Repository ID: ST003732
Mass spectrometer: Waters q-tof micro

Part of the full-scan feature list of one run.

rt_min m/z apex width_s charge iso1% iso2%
6.59 920.709 4.2e3 3 - - -
6.59 846.294 3.7e3 2 - - -
6.59 662.644 1.3e3 3 - - -
6.59 894.693 5.7e3 6 1 54 -
6.59 787.663 4.0e3 3 - - -
6.59 875.723 2.1e3 2 - - -
6.59 812.677 2.0e3 3 - - -
6.60 807.591 6.0e3 3 1 66 -
6.60 948.739 4.3e3 1 - - -
6.60 664.458 2.4e3 9 - - -
6.60 849.293 1.6e3 2 - - -
6.60 791.614 5.1e3 3 1 55 22
6.60 827.692 2.5e3 3 1 70 -
6.60 647.558 2.3e3 2 - - -
6.60 584.570 2.1e3 3 - - -
6.60 674.578 2.0e3 2 - - -
6.60 1188.105 1.5e3 2 - - -
6.61 786.659 6.8e3 3 - - -
6.61 921.712 2.8e3 4 - - -
6.61 647.551 2.4e3 2 - - -
6.61 826.711 1.6e3 2 - - -
6.61 760.643 6.3e3 2 1 50 16
6.61 565.555 6.0e3 2 1 40 9
6.61 621.522 5.5e3 2 - - -
6.61 708.505 2.1e3 3 - - -
6.61 813.671 1.9e3 1 - - -
6.61 605.549 1.1e4 2 1 40 20
6.61 765.599 4.9e3 2 1 59 19
6.61 583.566 4.0e3 3 - - -
6.61 788.667 3.1e3 2 1 34 -
6.61 950.752 2.1e3 2 - - -
6.62 781.575 5.8e3 2 1 52 -
6.62 313.274 3.8e3 3 - - -
6.62 801.671 1.5e3 3 1 79 -
6.62 809.589 1.5e3 1 - - -
6.62 1189.106 1.4e3 2 - - -
6.62 924.741 6.9e3 5 1 44 -
6.62 788.654 2.1e3 2 - - -
6.62 789.686 1.4e3 1 - - -
6.62 634.650 2.4e3 2 1 57 -
